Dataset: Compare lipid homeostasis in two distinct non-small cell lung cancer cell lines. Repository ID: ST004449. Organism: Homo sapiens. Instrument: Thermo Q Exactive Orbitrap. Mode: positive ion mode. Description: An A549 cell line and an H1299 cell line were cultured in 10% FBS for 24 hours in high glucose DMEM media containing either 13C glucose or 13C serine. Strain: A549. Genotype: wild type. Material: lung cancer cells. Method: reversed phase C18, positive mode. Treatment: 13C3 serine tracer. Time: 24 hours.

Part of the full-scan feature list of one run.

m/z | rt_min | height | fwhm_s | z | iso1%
1595.1812 | 12.16 | 2.7e6 | 4 | - | -
1594.1726 | 12.16 | 1.4e6 | 6 | - | -
690.2616 | 12.16 | 1.4e6 | 3 | - | -
1568.1625 | 12.16 | 1.2e6 | 9 | 1 | 72
1461.1004 | 12.18 | 1.2e6 | 7 | - | -
1536.1216 | 12.18 | 1.0e6 | 13 | - | -
733.6489 | 12.19 | 7.1e5 | 8 | - | -
220.7616 | 12.21 | 2.1e6 | 8 | - | -
399.7685 | 12.21 | 1.3e6 | 11 | 2 | 57
219.9811 | 12.21 | 1.0e6 | 8 | - | -
1504.1665 | 12.22 | 1.6e6 | 6 | 1 | 97
1552.1594 | 12.22 | 9.5e5 | 5 | 1 | 125
779.5551 | 12.23 | 2.0e6 | 7 | 2 | 65
691.5987 | 12.23 | 1.8e6 | 7 | - | -
739.5856 | 12.23 | 1.0e6 | 16 | - | -
820.6374 | 12.25 | 1.9e6 | 11 | - | -
1468.0706 | 12.26 | 1.1e6 | 3 | 1 | 92
1508.1643 | 12.26 | 1.0e6 | 5 | 1 | 78
858.5540 | 12.26 | 7.0e5 | 3 | - | -
609.5224 | 12.28 | 2.4e6 | 7 | 1 | 29
542.5412 | 12.28 | 9.2e5 | 5 | - | -
794.5063 | 12.29 | 1.5e6 | 6 | - | -
946.5740 | 12.29 | 1.4e6 | 11 | - | -
819.5726 | 12.29 | 1.0e6 | 5 | - | -
840.5235 | 12.30 | 2.0e6 | 5 | - | -
1175.8666 | 12.30 | 1.8e6 | 3 | - | -
349.2359 | 12.30 | 4.3e5 | 5 | - | -
1568.1598 | 12.32 | 2.5e6 | 6 | 1 | 110
1526.1114 | 12.32 | 2.1e6 | 6 | 1 | 120
1176.3667 | 12.32 | 1.2e6 | 4 | - | -
1559.1186 | 12.32 | 1.0e6 | 3 | - | -
745.6212 | 12.32 | 7.4e5 | 4 | - | -
1548.0961 | 12.32 | 5.4e5 | 6 | - | -
796.0754 | 12.33 | 2.6e6 | 6 | - | -
910.6299 | 12.33 | 1.1e6 | 8 | - | -
867.5450 | 12.33 | 9.7e5 | 7 | 1 | 81
299.0786 | 12.33 | 7.0e5 | 184 | - | -
1504.1281 | 12.35 | 2.2e6 | 6 | 1 | 78
789.5179 | 12.35 | 1.3e6 | 5 | - | -
765.5372 | 12.35 | 1.1e6 | 20 | - | -
1581.1908 | 12.35 | 9.0e5 | 3 | - | -
202.1931 | 12.35 | 4.7e5 | 6 | - | -
1488.0971 | 12.36 | 2.4e6 | 6 | 1 | 99
1621.1939 | 12.36 | 1.5e6 | 8 | 1 | 103
1188.3686 | 12.36 | 1.4e6 | 6 | 2 | 182
1201.3764 | 12.36 | 1.4e6 | 4 | 2 | 134
1574.1120 | 12.36 | 9.1e5 | 7 | 1 | 82
202.1891 | 12.36 | 7.2e5 | 8 | - | -
738.5912 | 12.36 | 5.3e5 | 6 | - | -
201.5380 | 12.36 | 4.2e5 | 6 | - | -
412.7762 | 12.36 | 4.1e5 | 8 | - | -
1510.0809 | 12.37 | 1.8e6 | 3 | 1 | 97
763.5436 | 12.39 | 1.9e6 | 7 | - | -
651.5334 | 12.39 | 1.2e6 | 9 | - | -
756.5880 | 12.39 | 1.1e6 | 14 | - | -
882.7293 | 12.39 | 6.7e5 | 11 | - | -
1576.1260 | 12.40 | 2.6e6 | 7 | - | -
1620.1902 | 12.40 | 1.7e6 | 8 | - | -
1494.0875 | 12.40 | 1.3e6 | 10 | 1 | 70
972.5916 | 12.40 | 9.2e5 | 12 | - | -
1535.1803 | 12.40 | 8.0e5 | 7 | - | -
750.5918 | 12.41 | 2.4e6 | 7 | - | -
1563.1055 | 12.41 | 1.5e6 | 7 | 1 | 62
1534.0822 | 12.41 | 1.2e6 | 7 | 1 | 111
214.7077 | 12.41 | 2.8e5 | 4 | - | -
282.0498 | 12.43 | 1.2e6 | 39 | - | -
1558.0771 | 12.44 | 2.1e6 | 6 | 1 | 109
806.5086 | 12.44 | 1.7e6 | 8 | 1 | 42
869.6470 | 12.44 | 1.5e6 | 7 | 1 | 54
1518.0848 | 12.44 | 1.1e6 | 6 | 1 | 125
821.6257 | 12.44 | 1.0e6 | 5 | - | -
883.6907 | 12.44 | 8.8e5 | 3 | - | -
1504.1623 | 12.44 | 7.6e5 | 4 | - | -
827.5994 | 12.44 | 5.7e5 | 6 | - | -
1577.1306 | 12.46 | 2.3e6 | 8 | - | -
780.5889 | 12.46 | 1.8e6 | 8 | 1 | 31
914.5831 | 12.46 | 1.6e6 | 7 | 1 | 44
1516.1120 | 12.46 | 1.1e6 | 6 | - | -
794.6476 | 12.46 | 7.8e5 | 5 | - | -
1508.0964 | 12.46 | 7.8e5 | 5 | - | -
845.6026 | 12.46 | 5.9e5 | 16 | - | -
1598.1058 | 12.46 | 5.6e5 | 5 | 1 | 130
509.4559 | 12.46 | 4.6e5 | 4 | - | -
641.3017 | 12.46 | 3.9e5 | 6 | - | -
758.6050 | 12.47 | 2.6e6 | 12 | 1 | 49
848.5555 | 12.47 | 9.7e5 | 7 | 1 | 49
819.5685 | 12.47 | 9.5e5 | 8 | - | -
1005.8555 | 12.47 | 6.9e5 | 27 | - | -
821.0842 | 12.47 | 6.6e5 | 9 | - | -
841.5653 | 12.47 | 5.7e5 | 8 | - | -
256.2996 | 12.47 | 5.2e5 | 310 | - | -
714.5432 | 12.48 | 2.7e6 | 13 | 1 | 40
788.5182 | 12.48 | 1.6e6 | 5 | 1 | 31
698.5080 | 12.48 | 1.4e6 | 6 | 1 | 45
882.5989 | 12.48 | 9.6e5 | 7 | 1 | 61
985.8810 | 12.48 | 9.5e5 | 25 | - | -
1582.0691 | 12.48 | 6.3e5 | 5 | 1 | 108
806.6039 | 12.48 | 6.2e5 | 10 | - | -
887.6342 | 12.48 | 5.9e5 | 5 | - | -
783.5113 | 12.48 | 5.2e5 | 4 | - | -
597.5240 | 12.48 | 4.9e5 | 6 | - | -
687.6318 | 12.48 | 4.5e5 | 15 | - | -
535.5074 | 12.48 | 3.2e5 | 6 | - | -
848.6166 | 12.50 | 1.0e6 | 21 | - | -
707.6055 | 12.50 | 8.7e5 | 82 | - | -
703.6262 | 12.50 | 5.2e5 | 7 | - | -
625.5752 | 12.51 | 1.6e6 | 7 | 1 | 45
866.5389 | 12.51 | 1.5e6 | 7 | 1 | 65
1519.9410 | 12.51 | 1.1e6 | 3 | 1 | 84
748.9816 | 12.51 | 1.0e6 | 6 | 2 | 54
736.5250 | 12.51 | 6.3e5 | 7 | - | -
844.5848 | 12.51 | 6.2e5 | 4 | - | -
1150.7010 | 12.51 | 6.1e5 | 6 | - | -
840.5513 | 12.51 | 5.2e5 | 8 | - | -
760.9759 | 12.51 | 4.5e5 | 4 | - | -
1497.9578 | 12.51 | 4.4e5 | 5 | 1 | 128
283.2626 | 12.51 | 4.1e5 | 18 | - | -
890.5411 | 12.51 | 3.9e5 | 5 | 1 | 89
582.5084 | 12.51 | 3.2e5 | 8 | - | -
578.5205 | 12.51 | 2.9e5 | 7 | - | -
846.5973 | 12.52 | 1.1e6 | 25 | - | -
647.5578 | 12.52 | 9.5e5 | 6 | 1 | 49
1518.9365 | 12.52 | 6.9e5 | 6 | - | -
724.6023 | 12.52 | 5.3e5 | 4 | - | -
325.3094 | 12.52 | 4.3e5 | 10 | - | -
701.5270 | 12.52 | 3.2e5 | 3 | - | -
360.3614 | 12.52 | 2.5e5 | 6 | - | -
537.5350 | 12.54 | 2.7e6 | 7 | 1 | 38
678.5397 | 12.54 | 2.4e6 | 7 | 1 | 40
801.6478 | 12.54 | 1.6e6 | 5 | 1 | 45
816.5870 | 12.54 | 1.4e6 | 7 | - | -
559.5165 | 12.54 | 1.1e6 | 5 | 1 | 42
712.3608 | 12.54 | 6.6e5 | 5 | - | -
751.9686 | 12.54 | 5.6e5 | 4 | - | -
848.7691 | 12.54 | 5.6e5 | 25 | - | -
940.6000 | 12.54 | 5.3e5 | 7 | 1 | 70
607.5654 | 12.54 | 4.9e5 | 6 | - | -
778.5306 | 12.54 | 4.3e5 | 4 | - | -
964.9085 | 12.54 | 4.0e5 | 3 | - | -
601.5206 | 12.54 | 3.4e5 | 5 | - | -
274.0914 | 12.54 | 2.6e5 | 6 | - | -
430.8875 | 12.54 | 2.5e5 | 7 | - | -
292.1019 | 12.54 | 2.5e5 | 4 | - | -
683.3483 | 12.55 | 2.6e6 | 6 | 1 | 33
591.5331 | 12.55 | 1.6e6 | 7 | 1 | 47
770.5054 | 12.55 | 1.5e6 | 4 | - | -
838.5353 | 12.55 | 9.5e5 | 8 | 1 | 46
916.5569 | 12.55 | 4.6e5 | 9 | - | -
688.3041 | 12.55 | 4.6e5 | 5 | - | -
365.3019 | 12.55 | 3.8e5 | 25 | - | -
441.2970 | 12.55 | 3.3e5 | 12 | - | -
1535.1132 | 12.55 | 3.3e5 | 7 | - | -
918.5551 | 12.55 | 2.9e5 | 5 | - | -
782.6045 | 12.57 | 1.8e6 | 8 | 1 | 56
878.5844 | 12.57 | 1.6e6 | 9 | 1 | 61
585.5224 | 12.57 | 8.7e5 | 7 | 1 | 53
653.5492 | 12.57 | 6.5e5 | 8 | 1 | 45
831.6331 | 12.57 | 6.0e5 | 8 | - | -
486.2969 | 12.57 | 5.4e5 | 5 | - | -
433.2978 | 12.57 | 3.5e5 | 13 | - | -
874.6294 | 12.57 | 2.7e5 | 10 | - | -
809.6496 | 12.58 | 2.0e6 | 14 | 1 | 59
833.6466 | 12.58 | 1.3e6 | 7 | - | -
854.5399 | 12.58 | 1.2e6 | 8 | 1 | 45
847.6077 | 12.58 | 7.5e5 | 21 | - | -
806.5652 | 12.58 | 7.3e5 | 23 | - | -
850.5734 | 12.58 | 6.2e5 | 6 | - | -
895.6649 | 12.58 | 5.6e5 | 9 | 1 | 58
531.4619 | 12.58 | 5.0e5 | 30 | - | -
874.5718 | 12.58 | 4.8e5 | 6 | 1 | 70
1496.0983 | 12.58 | 4.8e5 | 9 | - | -
535.3656 | 12.58 | 3.5e5 | 19 | - | -
658.5966 | 12.58 | 3.3e5 | 6 | - | -
329.1931 | 12.58 | 2.6e5 | 16 | - | -
1498.1135 | 12.59 | 8.3e5 | 9 | 1 | 74
881.5584 | 12.59 | 7.5e5 | 12 | - | -
828.5077 | 12.59 | 5.7e5 | 7 | - | -
1138.6977 | 12.59 | 5.0e5 | 4 | - | -
1472.1035 | 12.59 | 4.6e5 | 6 | 1 | 70
1520.1001 | 12.59 | 4.6e5 | 6 | 1 | 93
708.6081 | 12.59 | 3.9e5 | 19 | - | -
769.6718 | 12.59 | 3.6e5 | 7 | - | -
847.6884 | 12.59 | 3.4e5 | 7 | - | -
699.6032 | 12.59 | 2.7e5 | 8 | - | -
815.5528 | 12.61 | 2.5e6 | 29 | - | -
1404.0778 | 12.61 | 1.9e6 | 4 | 1 | 88
364.2606 | 12.61 | 1.6e6 | 7 | 1 | 26
740.4972 | 12.61 | 1.5e6 | 7 | - | -
480.3078 | 12.61 | 1.1e6 | 6 | 1 | 20
371.3147 | 12.61 | 4.2e5 | 13 | - | -
738.5884 | 12.61 | 3.9e5 | 20 | - | -
1537.1356 | 12.61 | 3.5e5 | 8 | - | -
321.2267 | 12.61 | 3.4e5 | 16 | - | -
462.2970 | 12.62 | 2.6e6 | 7 | 1 | 30
339.2886 | 12.62 | 1.8e6 | 7 | 1 | 20
821.6271 | 12.62 | 1.4e6 | 7 | - | -
1426.0609 | 12.62 | 1.2e6 | 5 | 1 | 85
797.6538 | 12.62 | 1.0e6 | 8 | 1 | 75
805.5807 | 12.62 | 1.0e6 | 6 | - | -
675.4062 | 12.62 | 8.2e5 | 8 | - | -
1450.0558 | 12.62 | 7.0e5 | 5 | - | -
804.4665 | 12.62 | 6.9e5 | 7 | 1 | 40
1448.0399 | 12.62 | 5.9e5 | 4 | - | -
1469.1082 | 12.62 | 4.0e5 | 3 | - | -
1510.1158 | 12.62 | 3.9e5 | 3 | 1 | 60
910.5128 | 12.62 | 2.9e5 | 6 | - | -
639.5900 | 12.62 | 2.9e5 | 11 | - | -
397.3100 | 12.62 | 2.2e5 | 11 | - | -
661.3913 | 12.63 | 2.3e6 | 6 | 1 | 48
802.5733 | 12.63 | 1.2e6 | 7 | 1 | 54
848.5739 | 12.63 | 1.1e6 | 7 | 1 | 47
827.6622 | 12.63 | 8.8e5 | 10 | 1 | 46
457.3883 | 12.63 | 8.1e5 | 63 | - | -
756.6327 | 12.63 | 6.4e5 | 9 | - | -
1454.0939 | 12.63 | 6.2e5 | 5 | 1 | 121
819.6362 | 12.63 | 5.6e5 | 7 | - | -
386.2375 | 12.63 | 4.4e5 | 14 | - | -
684.5331 | 12.63 | 4.3e5 | 6 | - | -
1476.0729 | 12.63 | 4.1e5 | 5 | 1 | 67
817.6794 | 12.63 | 3.9e5 | 5 | - | -
311.2572 | 12.63 | 3.2e5 | 7 | - | -
535.4714 | 12.63 | 2.9e5 | 11 | - | -
349.2579 | 12.63 | 2.9e5 | 6 | - | -
762.4803 | 12.63 | 2.5e5 | 5 | - | -
329.0042 | 12.63 | 2.1e5 | 8 | - | -
533.5283 | 12.65 | 8.0e5 | 15 | 1 | 50
804.5496 | 12.65 | 7.0e5 | 12 | - | -
842.6045 | 12.65 | 6.7e5 | 7 | - | -
715.3989 | 12.65 | 6.1e5 | 6 | 1 | 56
669.5579 | 12.65 | 4.6e5 | 14 | 1 | 46
303.2163 | 12.65 | 3.9e5 | 22 | - | -
284.2941 | 12.65 | 3.8e5 | 16 | - | -
794.6490 | 12.66 | 1.7e6 | 7 | 1 | 57
837.5343 | 12.66 | 7.1e5 | 16 | - | -
381.2968 | 12.66 | 4.8e5 | 12 | - | -
411.3255 | 12.66 | 2.2e5 | 5 | - | -
359.3143 | 12.66 | 2.0e5 | 6 | - | -
706.5629 | 12.67 | 2.6e6 | 8 | 1 | 42
563.5394 | 12.67 | 7.2e5 | 5 | 1 | 49
1220.3475 | 12.67 | 5.8e5 | 6 | - | -
963.9068 | 12.67 | 5.3e5 | 109 | - | -
808.6201 | 12.67 | 5.1e5 | 5 | - | -
757.6366 | 12.67 | 4.2e5 | 10 | - | -
706.6157 | 12.67 | 3.6e5 | 7 | - | -
512.3990 | 12.67 | 3.5e5 | 21 | - | -
936.6439 | 12.67 | 2.8e5 | 6 | - | -
860.6648 | 12.67 | 2.5e5 | 7 | - | -
805.6525 | 12.69 | 1.1e6 | 7 | 1 | 47
826.5438 | 12.69 | 1.0e6 | 7 | 1 | 65
1221.3466 | 12.69 | 7.2e5 | 5 | 1 | 106
630.5530 | 12.69 | 6.7e5 | 13 | - | -
837.7279 | 12.69 | 6.0e5 | 6 | 1 | 46
690.5420 | 12.69 | 5.7e5 | 6 | - | -
819.6914 | 12.69 | 5.1e5 | 7 | - | -
904.5993 | 12.69 | 4.6e5 | 7 | 1 | 87
842.5676 | 12.69 | 4.5e5 | 8 | - | -
641.4789 | 12.69 | 3.1e5 | 17 | - | -
601.5217 | 12.69 | 2.7e5 | 8 | - | -
850.5891 | 12.70 | 2.1e6 | 7 | 1 | 55
732.5890 | 12.70 | 1.6e6 | 7 | 1 | 42
871.6641 | 12.70 | 8.8e5 | 15 | 1 | 51
617.5492 | 12.70 | 5.9e5 | 9 | - | -
823.6847 | 12.70 | 5.8e5 | 6 | - | -
787.5209 | 12.70 | 3.3e5 | 7 | - | -
790.5611 | 12.71 | 1.7e6 | 19 | - | -
572.4874 | 12.71 | 1.4e6 | 8 | 1 | 32
892.5558 | 12.71 | 1.1e6 | 8 | 1 | 67
916.6004 | 12.71 | 1.0e6 | 14 | 1 | 55
880.5552 | 12.71 | 6.8e5 | 5 | - | -
919.5747 | 12.71 | 5.9e5 | 7 | 1 | 53
932.5944 | 12.71 | 4.8e5 | 7 | - | -
878.4813 | 12.71 | 3.7e5 | 4 | - | -
870.5984 | 12.71 | 3.7e5 | 5 | - | -
859.6623 | 12.71 | 3.5e5 | 7 | - | -
882.5562 | 12.71 | 3.2e5 | 3 | - | -
635.5398 | 12.73 | 9.2e5 | 6 | 1 | 40
840.5861 | 12.73 | 7.7e5 | 5 | - | -
849.6181 | 12.73 | 4.5e5 | 4 | - | -
371.2183 | 12.73 | 3.6e5 | 20 | - | -
666.6579 | 12.73 | 3.4e5 | 17 | - | -
508.2814 | 12.73 | 3.3e5 | 5 | - | -
413.2655 | 12.73 | 3.3e5 | 24 | - | -
1224.3408 | 12.73 | 2.9e5 | 4 | - | -
772.5248 | 12.74 | 1.9e6 | 7 | 1 | 50
587.5387 | 12.74 | 1.3e6 | 7 | 1 | 31
912.6455 | 12.74 | 1.1e6 | 10 | 1 | 76
846.6383 | 12.74 | 7.5e5 | 7 | - | -
1156.7682 | 12.74 | 7.4e5 | 5 | 1 | 37
209.0115 | 12.74 | 4.6e5 | 159 | - | -
877.7985 | 12.74 | 3.4e5 | 14 | - | -
566.5502 | 12.74 | 2.7e5 | 3 | - | -
699.6483 | 12.74 | 2.2e5 | 3 | - | -
742.5351 | 12.76 | 2.3e6 | 5 | 1 | 65
817.5531 | 12.76 | 1.9e6 | 6 | - | -
794.7210 | 12.76 | 1.2e6 | 22 | - | -
579.5347 | 12.76 | 1.2e6 | 6 | 1 | 39
550.5455 | 12.76 | 7.1e5 | 3 | - | -
549.5427 | 12.76 | 5.8e5 | 5 | - | -
390.2759 | 12.76 | 4.4e5 | 7 | - | -
872.6147 | 12.76 | 4.0e5 | 7 | - | -
1553.1047 | 12.76 | 3.5e5 | 4 | - | -
658.5977 | 12.76 | 3.1e5 | 4 | - | -
301.1404 | 12.76 | 2.3e5 | 9 | - | -
842.5381 | 12.77 | 1.3e6 | 8 | - | -
548.5395 | 12.77 | 7.1e5 | 6 | - | -
693.6121 | 12.77 | 5.7e5 | 7 | - | -
844.5398 | 12.77 | 5.7e5 | 9 | - | -
653.5489 | 12.77 | 5.5e5 | 6 | - | -
866.5853 | 12.78 | 2.6e6 | 7 | 1 | 57
791.5627 | 12.78 | 1.6e6 | 18 | - | -
821.6526 | 12.78 | 1.2e6 | 5 | 1 | 53
1558.1156 | 12.78 | 9.2e5 | 7 | 1 | 83
724.6043 | 12.78 | 5.4e5 | 230 | - | -
1546.1142 | 12.78 | 5.1e5 | 13 | - | -
1587.1492 | 12.78 | 4.6e5 | 5 | - | -
1524.1918 | 12.78 | 4.3e5 | 4 | - | -
948.5872 | 12.78 | 4.0e5 | 6 | - | -
829.8395 | 12.78 | 3.2e5 | 10 | - | -
852.5673 | 12.78 | 2.9e5 | 7 | - | -
1536.1337 | 12.80 | 1.7e6 | 5 | 1 | 93
808.6378 | 12.80 | 1.5e6 | 12 | - | -
1514.1483 | 12.80 | 1.3e6 | 5 | 1 | 88
1480.1102 | 12.80 | 7.9e5 | 7 | 1 | 96
1548.0737 | 12.80 | 7.1e5 | 4 | 1 | 115
706.5374 | 12.80 | 4.4e5 | 27 | - | -
785.0817 | 12.80 | 4.3e5 | 5 | - | -
804.6293 | 12.80 | 4.0e5 | 11 | - | -
1512.1314 | 12.80 | 3.6e5 | 7 | - | -
484.2813 | 12.81 | 2.5e6 | 6 | 1 | 35
790.5101 | 12.81 | 2.4e6 | 4 | 1 | 46
1526.0903 | 12.81 | 2.3e6 | 6 | 1 | 97
392.2916 | 12.81 | 1.7e6 | 7 | 1 | 36
361.2730 | 12.81 | 1.3e6 | 6 | 1 | 30
878.5235 | 12.81 | 9.7e5 | 6 | 1 | 54
690.5406 | 12.81 | 5.0e5 | 7 | - | -
1502.0890 | 12.81 | 4.2e5 | 8 | - | -
544.4571 | 12.81 | 2.9e5 | 4 | - | -
491.4274 | 12.81 | 2.5e5 | 3 | - | -
227.2261 | 12.81 | 2.4e5 | 3 | - | -
831.8471 | 12.81 | 2.3e5 | 10 | - | -
668.6179 | 12.81 | 2.1e5 | 7 | - | -
816.5867 | 12.83 | 2.5e6 | 7 | 1 | 47
607.3894 | 12.83 | 2.3e6 | 5 | 1 | 38
473.3982 | 12.83 | 1.8e6 | 6 | 1 | 45
558.5081 | 12.83 | 1.6e6 | 5 | 1 | 43
721.5056 | 12.83 | 1.1e6 | 7 | - | -
767.4383 | 12.83 | 1.1e6 | 5 | 1 | 68
842.6038 | 12.83 | 1.0e6 | 7 | - | -
502.2923 | 12.83 | 9.9e5 | 6 | - | -
854.4790 | 12.83 | 7.9e5 | 7 | - | -
701.4072 | 12.83 | 7.5e5 | 6 | - | -
327.0774 | 12.83 | 6.4e5 | 6 | - | -
696.6500 | 12.83 | 6.0e5 | 11 | - | -
294.3150 | 12.83 | 5.0e5 | 6 | - | -
1571.0542 | 12.83 | 4.8e5 | 4 | - | -
708.5101 | 12.83 | 4.6e5 | 5 | - | -
551.3275 | 12.83 | 3.6e5 | 5 | - | -
383.1397 | 12.83 | 2.9e5 | 3 | - | -
820.5827 | 12.84 | 2.2e6 | 7 | 1 | 65
735.6596 | 12.84 | 2.1e6 | 9 | 1 | 50
563.4635 | 12.84 | 2.1e6 | 6 | 1 | 38
680.4789 | 12.84 | 1.8e6 | 6 | 1 | 44
313.2729 | 12.84 | 1.5e6 | 6 | - | -
813.5396 | 12.84 | 7.5e5 | 5 | - | -
1544.1020 | 12.84 | 6.8e5 | 6 | 1 | 93
1342.9259 | 12.84 | 6.1e5 | 3 | - | -
608.6084 | 12.84 | 5.4e5 | 5 | - | -
769.6713 | 12.84 | 3.5e5 | 7 | - | -
910.6303 | 12.85 | 1.3e6 | 7 | 1 | 50
285.2418 | 12.85 | 9.8e5 | 5 | 1 | 21
795.7241 | 12.85 | 7.5e5 | 18 | - | -
803.5709 | 12.85 | 6.9e5 | 10 | - | -
782.7227 | 12.85 | 5.7e5 | 22 | - | -
815.6643 | 12.85 | 4.5e5 | 6 | - | -
657.5976 | 12.85 | 4.0e5 | 8 | - | -
458.3906 | 12.85 | 3.5e5 | 23 | - | -
360.3614 | 12.85 | 2.8e5 | 6 | - | -
861.6172 | 12.87 | 2.3e6 | 7 | - | -
809.6389 | 12.87 | 1.2e6 | 9 | - | -
844.6138 | 12.87 | 7.2e5 | 5 | - | -
430.8877 | 12.87 | 3.0e5 | 8 | - | -
1520.1033 | 12.88 | 7.9e5 | 6 | - | -
1516.1185 | 12.89 | 2.6e6 | 5 | 1 | 74
629.5500 | 12.89 | 1.9e6 | 7 | 1 | 60
1498.1177 | 12.89 | 1.6e6 | 5 | 1 | 104
1521.1056 | 12.89 | 1.3e6 | 4 | 1 | 101
850.6289 | 12.89 | 1.3e6 | 7 | 1 | 63
1538.1033 | 12.89 | 1.0e6 | 4 | 1 | 108
1562.1432 | 12.89 | 9.4e5 | 4 | - | -
608.5568 | 12.89 | 6.8e5 | 7 | - | -
1541.1703 | 12.89 | 6.1e5 | 5 | - | -
639.5913 | 12.89 | 5.2e5 | 12 | - | -
1525.1310 | 12.89 | 4.9e5 | 4 | - | -
532.4396 | 12.89 | 3.9e5 | 5 | - | -
784.3245 | 12.91 | 2.0e6 | 7 | 1 | 47
515.4117 | 12.91 | 1.4e6 | 6 | - | -
784.5232 | 12.91 | 1.3e6 | 6 | - | -
1564.1547 | 12.91 | 9.2e5 | 7 | - | -
839.5530 | 12.91 | 8.0e5 | 7 | - | -
784.6191 | 12.91 | 8.0e5 | 3 | - | -
